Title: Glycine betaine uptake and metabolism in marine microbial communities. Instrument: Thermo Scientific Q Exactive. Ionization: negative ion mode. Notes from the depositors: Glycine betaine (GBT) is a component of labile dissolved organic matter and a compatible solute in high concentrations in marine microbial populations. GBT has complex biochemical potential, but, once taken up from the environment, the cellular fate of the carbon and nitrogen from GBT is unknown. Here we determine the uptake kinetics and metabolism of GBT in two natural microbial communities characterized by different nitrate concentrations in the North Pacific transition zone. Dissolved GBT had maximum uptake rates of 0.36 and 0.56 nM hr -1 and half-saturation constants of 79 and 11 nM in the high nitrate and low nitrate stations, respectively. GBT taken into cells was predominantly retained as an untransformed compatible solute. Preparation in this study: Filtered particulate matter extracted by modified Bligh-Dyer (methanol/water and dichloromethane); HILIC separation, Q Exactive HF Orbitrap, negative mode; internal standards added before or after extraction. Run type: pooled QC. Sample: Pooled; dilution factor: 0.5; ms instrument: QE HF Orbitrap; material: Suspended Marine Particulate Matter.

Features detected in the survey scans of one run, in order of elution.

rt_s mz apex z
480 214.081 2.2e5 -
481 122.084 2.6e5 -
481 146.071 1.2e5 -
481 216.089 1.1e5 -
481 117.018 1.1e5 -
481 111.019 8.6e4 -
482 184.085 3.9e5 -
483 91.029 5.4e5 -
483 121.051 5.0e5 -
483 131.035 4.5e5 -
483 105.045 4.3e5 -
483 130.040 4.1e5 -
483 171.067 4.1e5 -
483 120.056 4.0e5 -
483 157.051 3.5e5 -
483 163.062 3.3e5 -
483 186.078 2.9e5 -
483 133.051 2.8e5 -
483 159.067 2.7e5 -
483 147.067 2.1e5 -
483 175.062 2.1e5 -
483 162.067 2.1e5 -
483 177.077 1.8e5 -
483 189.078 1.4e5 -
483 137.940 8.9e4 -
485 61.010 1.3e5 -
485 283.637 7.1e4 -
487 92.049 1.5e5 -
488 138.066 1.0e5 -
490 139.016 8.4e4 -
491 61.005 2.3e5 -
491 112.998 1.4e5 -
493 114.935 3.8e5 -
493 165.894 1.3e5 -
493 131.083 1.2e5 -
494 89.023 9.5e4 -
496 61.115 2.0e5 -
496 141.001 9.5e4 -
496 283.637 8.3e4 -
498 60.957 3.0e5 -
498 61.004 2.4e5 -
498 115.039 1.2e5 -
499 228.009 1.4e5 -
499 88.003 1.3e5 -
499 188.939 1.1e5 -
500 162.959 1.6e5 -
501 246.930 1.9e5 -
501 117.928 1.3e5 -
502 130.040 4.7e5 -
502 134.035 4.7e5 -
502 118.040 4.6e5 -
502 121.051 4.4e5 -
502 171.067 4.0e5 -
502 105.045 3.5e5 -
502 157.051 3.4e5 -
502 186.078 3.2e5 -
502 148.051 2.8e5 -
502 133.051 2.5e5 -
502 175.062 1.5e5 -
502 228.932 1.5e5 -
502 189.078 1.0e5 -
502 173.046 8.6e4 -
503 68.013 3.2e5 -
503 147.067 1.9e5 -
503 124.051 1.6e5 -
504 102.055 1.6e5 -
505 180.957 3.4e5 -
505 140.965 2.7e5 -
505 105.935 1.4e5 -
505 138.019 1.3e5 -
506 222.915 1.4e5 -
506 172.976 1.2e5 -
507 194.906 8.7e4 -
508 171.067 5.3e5 -
508 163.062 4.8e5 -
508 82.029 4.3e5 -
508 159.067 4.1e5 -
508 81.045 3.3e5 -
508 61.017 3.0e5 -
508 151.062 2.3e5 -
508 80.011 1.6e5 -
508 148.961 1.3e5 -
508 188.093 1.1e5 -
509 88.003 1.0e5 -
510 114.935 3.3e5 -
511 164.035 2.2e5 -
511 156.942 1.6e5 -
511 61.010 1.3e5 -
511 89.023 1.2e5 -
512 75.993 1.6e5 -
513 123.901 3.7e5 -
513 132.983 2.1e5 -
513 76.990 1.5e5 -
513 92.049 1.3e5 -
513 114.019 9.2e4 -
514 125.899 1.6e5 -
515 346.872 1.8e5 -
516 348.870 2.2e5 -
516 124.051 1.4e5 -
516 122.035 1.4e5 -
